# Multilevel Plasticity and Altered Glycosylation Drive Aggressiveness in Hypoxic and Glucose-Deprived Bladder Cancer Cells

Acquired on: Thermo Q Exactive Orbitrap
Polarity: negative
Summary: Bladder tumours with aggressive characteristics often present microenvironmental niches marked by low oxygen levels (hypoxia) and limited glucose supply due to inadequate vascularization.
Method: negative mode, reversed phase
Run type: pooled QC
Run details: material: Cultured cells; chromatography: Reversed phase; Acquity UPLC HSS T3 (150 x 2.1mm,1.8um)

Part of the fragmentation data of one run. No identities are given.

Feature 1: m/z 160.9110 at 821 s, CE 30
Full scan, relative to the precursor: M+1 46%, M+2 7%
66.0086, int 247
90.0087, int 98
115.9200, int 999
116.9202, int 73
116.9279, int 71
117.9181, int 78
118.0152, int 344
123.9015, int 146
125.8992, int 364
134.0469, int 69
160.9113, int 999

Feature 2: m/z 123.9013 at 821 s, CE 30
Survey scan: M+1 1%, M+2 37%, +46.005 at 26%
62.0074, int 22
68.0670, int 21
79.9562, int 35
94.9796, int 52
96.0195, int 201
96.9590, int 160
123.9015, int 999

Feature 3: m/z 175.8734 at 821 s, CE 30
95.9159, int 999

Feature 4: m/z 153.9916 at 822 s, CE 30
85.0034, int 599
87.9995, int 801
96.9591, int 45
102.0300, int 62
103.9946, int 42
127.0256, int 999
153.9920, int 612

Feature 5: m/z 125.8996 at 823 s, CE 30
67.9776, int 29
94.9799, int 66
96.9591, int 33
125.8990, int 999

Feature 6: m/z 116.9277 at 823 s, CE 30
66.0086, int 120
90.0086, int 32
99.9248, int 279
100.9250, int 28
116.9276, int 999

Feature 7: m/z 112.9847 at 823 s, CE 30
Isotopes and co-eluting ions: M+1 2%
68.9947, int 999
95.9514, int 51

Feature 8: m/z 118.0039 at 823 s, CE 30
66.0086, int 999
100.9248, int 83
118.0042, int 145

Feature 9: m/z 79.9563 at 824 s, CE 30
79.9562, int 999

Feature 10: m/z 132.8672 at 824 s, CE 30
68.9946, int 490
70.9324, int 23
90.0088, int 37
106.0037, int 31
111.9360, int 30
112.9847, int 135
115.9201, int 342
117.9465, int 27
132.8673, int 999

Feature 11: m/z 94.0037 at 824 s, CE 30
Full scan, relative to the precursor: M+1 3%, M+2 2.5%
66.0084, int 202
67.0489, int 123
79.9564, int 257
94.0038, int 999

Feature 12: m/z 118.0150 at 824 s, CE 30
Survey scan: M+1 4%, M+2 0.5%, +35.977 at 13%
66.0086, int 999
100.9251, int 81
118.0152, int 689

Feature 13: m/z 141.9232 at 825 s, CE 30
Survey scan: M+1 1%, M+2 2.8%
99.9249, int 999
100.9251, int 71
109.9332, int 123
141.9232, int 73

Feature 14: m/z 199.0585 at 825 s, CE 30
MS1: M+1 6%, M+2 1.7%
61.9872, int 999
136.8615, int 33

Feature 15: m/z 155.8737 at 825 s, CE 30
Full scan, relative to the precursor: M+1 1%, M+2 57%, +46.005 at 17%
57.9745, int 999
66.0085, int 46
77.0055, int 267
80.9640, int 321
85.0033, int 327
92.9511, int 33
93.0007, int 54
108.9900, int 53
113.9253, int 55
155.8739, int 801

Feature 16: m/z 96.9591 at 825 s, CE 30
79.9562, int 67
96.9591, int 999

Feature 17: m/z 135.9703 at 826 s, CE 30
65.0135, int 51
66.0084, int 45
93.0197, int 55
109.9412, int 999
135.9704, int 212

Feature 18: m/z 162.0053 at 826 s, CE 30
61.9871, int 168
66.0086, int 373
115.9199, int 999
116.9200, int 85
118.0151, int 602
125.8991, int 62

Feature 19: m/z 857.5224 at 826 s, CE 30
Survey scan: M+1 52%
78.9579, int 922
148.9453, int 150
152.9951, int 307
164.9806, int 243
180.1237, int 160
241.0143, int 274
250.9087, int 176
255.2339, int 999
280.8953, int 170
292.8569, int 155
432.0409, int 202
499.6754, int 183
564.2341, int 221
788.1956, int 205

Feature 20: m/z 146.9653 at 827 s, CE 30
61.9872, int 999

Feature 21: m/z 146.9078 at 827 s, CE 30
61.9871, int 999

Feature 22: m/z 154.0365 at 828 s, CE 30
60.9925, int 44
66.0085, int 74
85.0034, int 830
87.9994, int 913
99.9239, int 58
103.9946, int 45
110.9667, int 42
127.0255, int 999

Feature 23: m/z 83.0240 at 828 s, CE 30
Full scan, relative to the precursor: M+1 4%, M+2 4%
51.0125, int 27
83.0241, int 999

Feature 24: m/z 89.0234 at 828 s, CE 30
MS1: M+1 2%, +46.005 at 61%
51.3960, int 86
55.9459, int 77
59.8407, int 70
75.3756, int 83
89.0233, int 999

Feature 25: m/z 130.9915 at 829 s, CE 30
61.9872, int 999

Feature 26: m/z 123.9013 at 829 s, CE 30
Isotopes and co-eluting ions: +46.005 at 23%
65.9972, int 40
70.9177, int 21
79.9563, int 135
94.9797, int 53
96.0194, int 183
96.9592, int 116
123.9012, int 999

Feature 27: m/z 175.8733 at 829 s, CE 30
95.9157, int 999

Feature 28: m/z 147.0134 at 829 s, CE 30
57.9745, int 32
61.9872, int 999

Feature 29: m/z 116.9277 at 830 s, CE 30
66.0086, int 156
90.0086, int 15
99.9248, int 246
100.9249, int 13
116.9277, int 999

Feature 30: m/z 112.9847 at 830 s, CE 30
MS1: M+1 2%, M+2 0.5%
68.9946, int 999
95.9514, int 43

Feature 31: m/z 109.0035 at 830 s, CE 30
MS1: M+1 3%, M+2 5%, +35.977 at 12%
64.9862, int 225
66.0086, int 301
78.9145, int 281
81.9923, int 281
97.0283, int 322
109.0039, int 999

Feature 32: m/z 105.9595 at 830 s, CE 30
50.9899, int 30
65.0133, int 58
105.9597, int 999

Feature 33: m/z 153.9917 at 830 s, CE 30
61.0708, int 36
63.9306, int 36
63.9734, int 30
67.0179, int 37
85.0034, int 783
87.9993, int 715
96.9595, int 63
102.0299, int 66
103.9942, int 59
127.0254, int 999
134.0110, int 49
153.9916, int 663

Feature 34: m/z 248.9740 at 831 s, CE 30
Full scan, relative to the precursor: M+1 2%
67.9521, int 36
88.1215, int 39
153.9403, int 45
164.9188, int 42
164.9734, int 69
170.9868, int 95
184.0031, int 64
185.0039, int 63
233.0408, int 43
248.9743, int 999

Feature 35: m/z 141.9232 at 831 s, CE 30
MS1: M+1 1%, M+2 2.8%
99.9249, int 999
100.9249, int 56
109.9332, int 114
141.9232, int 77

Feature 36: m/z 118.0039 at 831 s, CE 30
66.0085, int 999
100.9249, int 93
118.0042, int 177

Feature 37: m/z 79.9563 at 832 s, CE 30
79.9562, int 999

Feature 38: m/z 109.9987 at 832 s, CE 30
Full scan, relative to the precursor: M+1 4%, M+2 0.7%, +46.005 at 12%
66.0085, int 20
82.9189, int 20
93.1152, int 21
99.9250, int 30
109.9988, int 999

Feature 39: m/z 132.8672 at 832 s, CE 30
51.9608, int 21
65.9970, int 28
68.9946, int 555
74.0845, int 25
106.0043, int 33
112.9848, int 179
115.9199, int 430
132.8673, int 999

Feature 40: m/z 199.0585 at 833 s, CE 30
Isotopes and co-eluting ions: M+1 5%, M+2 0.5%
61.9872, int 999
164.9640, int 33
